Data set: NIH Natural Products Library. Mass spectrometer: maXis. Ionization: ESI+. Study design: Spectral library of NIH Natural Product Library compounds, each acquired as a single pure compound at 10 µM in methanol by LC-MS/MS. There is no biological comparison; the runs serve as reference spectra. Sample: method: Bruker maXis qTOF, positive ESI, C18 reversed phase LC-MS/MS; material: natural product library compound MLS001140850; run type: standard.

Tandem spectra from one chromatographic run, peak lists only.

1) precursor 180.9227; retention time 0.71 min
101.0037 100
112.5313 58
148.0333 5

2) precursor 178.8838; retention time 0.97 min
101.0023 100
107.9963 21
116.0053 22

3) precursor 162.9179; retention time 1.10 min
116.9071 100
133.9720 80

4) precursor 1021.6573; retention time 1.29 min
300.9070 35
414.2507 29
417.9614 30
548.8383 26
618.8502 23
651.5574 27
661.6090 27
784.6469 41
843.1316 20
872.2979 37
943.9826 100
944.0905 36
944.9905 53
946.0120 21

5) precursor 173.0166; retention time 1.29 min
120.9594 100

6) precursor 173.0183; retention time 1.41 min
119.9764 21
120.9835 30
138.9520 8
156.9615 100

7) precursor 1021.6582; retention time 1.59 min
109.9368 42
308.1873 31
365.0952 31
449.9473 42
616.0718 33
658.7260 40
795.6245 27
862.7384 26
871.6940 29
877.8218 23
943.9803 100
944.9473 30
944.9907 28
949.2052 25

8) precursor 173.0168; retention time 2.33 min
112.9896 35
134.9437 36
138.9519 100
156.9611 44
160.0947 35

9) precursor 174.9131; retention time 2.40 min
107.4364 5
116.9782 37
138.9594 57
156.9656 100

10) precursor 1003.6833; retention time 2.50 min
406.2530 32
548.8710 51
560.8019 21
584.6346 35
632.6809 20
646.9022 30
651.7760 34
656.7089 44
789.9802 30
837.6392 33
842.7216 48
909.9998 17
944.0098 100
945.9997 39

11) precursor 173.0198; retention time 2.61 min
110.9133 47
128.1104 27
134.9738 46
138.9449 100
156.9636 47

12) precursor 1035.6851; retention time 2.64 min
115.0365 49
472.4181 40
485.2962 32
545.0540 17
573.0657 5
685.7833 33
722.3893 54
725.1093 40
750.7513 37
776.6337 32
785.2100 26
788.6492 14
943.9437 29
944.0036 100

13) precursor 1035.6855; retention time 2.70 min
107.9692 26
168.2129 5
421.5123 5
473.8851 47
499.0425 5
708.7433 11
786.9220 37
841.8942 31
943.9844 100
993.8207 30
993.8646 31

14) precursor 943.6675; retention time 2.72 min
302.7203 11
320.8860 47
373.6548 11
546.8301 11
606.7839 89
626.7919 94
686.1746 57
746.6992 55
752.9174 68
828.3271 100

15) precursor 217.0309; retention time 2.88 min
113.9711 100
133.1026 88
136.9229 50
212.9569 83

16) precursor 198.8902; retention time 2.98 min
104.0331 5
120.9528 100
135.9745 31
138.9590 75
139.9602 34
156.9798 37
169.0764 53
181.0779 27
192.9873 36

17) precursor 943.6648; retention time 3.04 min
393.3239 49
442.4883 77
447.4170 12
555.7839 77
580.6373 12
584.8412 12
591.7345 51
665.7568 100
677.7758 56
685.3931 28
738.8019 51
738.8777 95
772.7116 42
822.2496 72

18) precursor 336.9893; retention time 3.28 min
111.1209 37
120.0854 100
121.1017 30
148.9558 40
171.8542 35
201.9900 34
212.2172 31
224.1309 34
226.8146 35
236.0580 35
243.0224 36
286.8780 37
335.1378 35

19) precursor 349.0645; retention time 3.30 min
143.0998 55
191.9409 61
195.9348 52
207.0649 39
237.9761 100
268.9635 43

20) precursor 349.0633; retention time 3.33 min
122.9594 75
179.9012 65
211.0300 40
223.0118 58
228.7789 63
248.2798 9
251.9262 100
284.2443 86
294.3077 53

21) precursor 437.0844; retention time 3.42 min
140.9153 47
158.9206 49
185.0955 69
263.2846 10
276.0770 96
287.0260 71
303.0093 100
306.8252 37
311.1774 61
325.2285 69
328.0918 41

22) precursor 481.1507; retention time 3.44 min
121.0645 61
125.0950 81
131.0875 72
145.1026 87
159.0852 59
159.1175 83
165.1277 60
185.1011 71
207.0963 57
209.1160 60
213.1314 60
293.1924 52
371.2228 100
410.2782 54

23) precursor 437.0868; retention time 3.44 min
117.1526 73
173.0329 55
247.7894 84
256.0020 53
257.9353 61
268.1414 100
272.9734 63
275.0225 53
276.0500 56
284.1304 52
286.9723 58
307.0766 53
376.1713 63
398.4680 73

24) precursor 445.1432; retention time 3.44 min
133.0912 52
135.0038 50
147.0806 53
161.0984 48
171.1166 50
173.0905 57
173.1103 55
177.1225 46
183.1163 50
295.2134 100
323.7804 51
354.2169 52
409.2914 55
427.2898 48

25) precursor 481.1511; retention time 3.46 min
105.0689 46
125.0971 42
165.1289 95
173.0093 45
173.0979 100
183.1091 52
191.1039 59
215.1414 47
231.1367 45
239.1795 48
267.1841 56
286.1759 41
313.2218 52
341.2021 47

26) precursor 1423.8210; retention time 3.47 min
292.9267 17
302.2237 21
333.7146 25
503.2946 100
503.6843 25
504.2996 40
519.2576 24
616.2878 17
808.9776 19
878.3566 21
915.2900 20
944.0016 27
1085.1750 24
1109.7811 19

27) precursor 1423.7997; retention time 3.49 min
287.1546 27
503.3002 100
504.2990 53
591.2121 25
638.0438 29
685.1694 24
753.2240 28
810.6150 29
828.6716 27
923.1593 25
943.9722 56
943.9899 30
1140.5576 23
1252.4958 27

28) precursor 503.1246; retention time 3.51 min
125.1006 64
133.9744 100
187.1158 77
200.0626 85
207.1192 77
297.7115 75
314.1021 80
320.0595 85
347.3248 67
373.9512 79
374.2437 75
423.6771 59
439.7587 69
496.8069 66

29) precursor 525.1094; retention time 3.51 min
146.9996 100
148.0778 76
240.9604 60
245.0869 64
264.0475 72
285.7498 50
289.0767 48
301.1866 67
375.1799 66
431.2484 67
438.8826 57
442.8610 72
488.2689 57
519.2713 88

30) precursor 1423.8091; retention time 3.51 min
419.4273 20
466.9960 23
468.8774 18
503.2994 100
503.4923 19
504.3009 51
505.3164 17
524.6869 17
549.0199 18
751.0129 17
770.6880 20
911.2003 21
943.9901 37
1116.8203 18

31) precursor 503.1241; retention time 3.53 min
148.0002 82
181.0830 89
277.0824 75
277.2149 87
284.1772 95
323.2181 96
335.8592 75
375.1526 98
401.2336 93
403.7251 100
430.1163 78
450.2036 85
461.2245 78
485.2913 100

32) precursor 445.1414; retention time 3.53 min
119.0872 61
159.1179 65
171.1138 73
176.1675 60
189.0993 64
191.1107 100
225.1299 71
249.1493 70
261.1575 59
279.1676 60
300.8893 60
301.1896 69
311.2007 59
313.2128 78

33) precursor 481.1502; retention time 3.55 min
107.0860 84
123.0804 44
129.0697 39
145.1026 53
157.1006 36
161.0946 42
165.1265 100
166.1323 40
173.0956 81
174.0999 43
191.1049 68
199.1448 50
283.1678 74
409.2803 48

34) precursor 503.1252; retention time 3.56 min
230.1719 68
253.1281 67
259.1225 73
264.9440 63
268.7479 63
309.1621 73
310.0306 100
366.8495 62
381.1361 68
392.1996 73
395.3513 68
403.8613 62
407.2119 77
455.7656 75

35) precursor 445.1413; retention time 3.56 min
173.0949 82
175.1556 58
178.1597 59
191.1062 100
197.1354 69
213.1226 90
225.1230 64
229.1193 63
239.1840 59
249.1469 62
254.1868 80
301.1770 70
313.2182 69
371.2275 59

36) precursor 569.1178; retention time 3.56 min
121.0622 61
186.1260 47
199.0644 71
287.1779 56
290.1977 53
352.1446 73
434.2167 59
468.2095 55
469.2221 62
481.7467 74
503.2971 100
510.6043 52
541.8569 71
548.2663 53

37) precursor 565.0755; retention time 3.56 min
143.9724 73
209.8924 70
257.0857 70
279.1104 97
281.8503 75
347.1874 75
375.1913 87
429.1966 82
465.2083 77
502.2781 85
503.3007 100
504.2939 85
519.7610 75
547.2498 77

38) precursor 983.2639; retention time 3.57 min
385.2698 25
414.0236 25
434.2292 30
483.2418 39
503.2999 100
503.4072 26
504.2917 84
505.3133 34
518.2557 27
668.2186 28
673.7142 24
740.8967 32
846.2892 30
929.5066 27

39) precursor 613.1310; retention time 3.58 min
119.0863 94
184.9440 98
426.0644 100
446.0200 94
446.9536 72
448.8617 80
503.2329 92
503.3020 64
511.2204 76
515.2197 80
547.2568 64
553.1918 70
583.3063 84
593.6237 66

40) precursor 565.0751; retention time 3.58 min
125.1027 45
173.1375 55
227.0632 46
253.1976 48
283.1668 62
410.4553 54
473.7206 65
483.2285 57
501.2258 52
503.2982 100
504.2855 63
511.2294 73
547.2521 73
547.3931 52

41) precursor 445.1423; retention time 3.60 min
147.0773 41
159.0793 57
173.0940 64
174.0984 69
191.1044 100
225.1311 79
249.1553 53
255.1715 61
265.1612 71
301.1821 63
302.1841 62
329.2076 45
331.2273 72
371.2206 57

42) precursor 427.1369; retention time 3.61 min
104.9974 47
105.0708 46
191.1059 100
218.9259 48
225.1238 45
231.1389 47
233.1571 44
249.1503 68
265.1611 68
267.3042 48
283.1688 49
313.2126 60
342.2208 50
409.2865 64

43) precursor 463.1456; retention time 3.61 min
122.9880 70
123.0763 64
149.0965 99
155.0728 74
155.0901 64
158.1087 96
161.1286 68
173.0944 66
227.1470 92
237.1680 100
239.1469 64
258.1588 67
301.1748 89
302.1926 96

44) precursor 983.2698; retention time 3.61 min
288.9510 4
413.0194 3
437.4822 4
489.7382 3
501.2595 4
503.1646 4
503.2960 100
504.3007 30
505.2941 13
506.3097 6
522.0317 3
705.0759 3
731.9089 5
740.9384 6

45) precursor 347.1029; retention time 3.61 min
122.1045 54
131.0888 54
132.0918 55
145.1051 58
147.0838 68
150.1116 71
158.0737 52
159.0851 61
159.1170 92
173.1391 96
187.0665 55
187.1119 92
200.1102 82
255.1743 100

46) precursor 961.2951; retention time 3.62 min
165.1264 26
243.1399 23
283.1683 25
301.1767 65
302.1840 24
303.1995 27
409.2670 52
427.2802 77
445.2885 57
446.2901 23
447.3087 22
463.3051 100
465.3109 23
503.2941 25

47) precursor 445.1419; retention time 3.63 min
149.0986 51
161.0989 56
173.0947 67
185.0940 46
191.1025 68
227.1408 50
231.1374 100
301.1804 76
302.1824 61
329.2068 48
335.1981 53
354.2086 46
371.2170 52
409.2715 53

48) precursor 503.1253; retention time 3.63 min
143.1090 77
154.1150 80
154.9462 68
209.9958 100
230.1503 88
301.1786 78
338.1569 88
349.3372 65
357.1400 70
387.8242 67
415.9121 75
461.2537 77
478.7624 77
479.2067 80

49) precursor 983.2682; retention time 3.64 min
203.1281 28
405.0653 30
414.7601 24
414.9020 27
458.7907 36
503.2991 100
503.4196 42
504.3033 50
565.8784 27
733.6915 25
802.1859 28
810.3350 34
831.2436 26
835.1329 28

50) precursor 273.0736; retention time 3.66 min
132.9624 32
174.0419 44
174.1365 5
216.9455 100
231.0903 36
234.9548 61
255.0947 23

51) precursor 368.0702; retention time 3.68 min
100.0784 26
121.0632 100
121.1104 9
130.0617 30
132.0809 74
133.9927 23
138.8744 15
163.0265 4
255.9543 30
276.3474 16
288.9614 28
334.7404 3
341.9045 3

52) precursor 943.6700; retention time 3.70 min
135.0036 100
191.0345 60
213.9281 90
233.0796 72
511.8686 88
547.7703 70
628.7662 84
643.8322 64
701.0287 86
733.7842 80
749.7692 62
799.8212 64
842.6163 64
902.0247 72

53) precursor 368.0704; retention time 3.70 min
121.0644 100
122.0681 29
130.0611 26
131.0691 22
132.0833 49
133.0796 24
133.0957 28
216.9663 17
224.0234 14
321.0355 17
331.3009 3

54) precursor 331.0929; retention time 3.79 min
107.9692 81
152.9536 100
156.9796 21
179.0666 94
184.0248 85
191.0290 74
217.1129 57
292.3374 19
329.1959 72

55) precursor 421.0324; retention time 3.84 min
148.0729 30
149.0675 29
160.0755 51
163.0951 33
173.0537 52
173.0852 86
174.9571 29
175.0835 42
189.1020 100
203.0700 33
227.0546 32
271.1120 30
313.2066 30
339.2087 32

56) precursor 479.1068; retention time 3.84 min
112.0543 30
112.0737 33
121.0637 100
122.0694 29
179.9600 29
180.9465 36
183.1481 28
211.1341 31
217.1306 26
222.0706 31
223.1486 31
348.2209 41
349.2375 29
435.2500 25

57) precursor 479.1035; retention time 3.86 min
104.0526 9
112.0763 74
113.0798 22
121.0636 100
122.0694 22
140.9579 9
169.0918 9
183.1496 10
211.1431 15
224.1546 9
237.1589 16
260.0492 10
266.1872 9
348.2245 10

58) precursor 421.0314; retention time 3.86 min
133.0510 43
143.9677 27
147.0641 22
148.0792 25
148.8902 23
160.0783 41
173.0807 35
189.1021 100
189.1330 25
190.1046 35
191.1211 22
203.1215 34
405.9602 25
417.3957 23

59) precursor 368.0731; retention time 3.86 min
107.0489 24
111.0097 20
121.0649 100
129.1034 19
158.1034 30
158.9809 22
165.9389 18
166.8657 22
174.9071 23
181.0697 16
203.1143 20
258.1143 24
311.1881 15
317.2066 30

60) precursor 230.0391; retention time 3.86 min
103.8910 9
120.0391 11
126.0507 12
128.0504 10
129.0446 14
130.0270 12
162.0547 12
162.1183 10
165.0735 13
170.0585 18
174.0107 11
174.0538 100
175.0587 11
185.1065 13
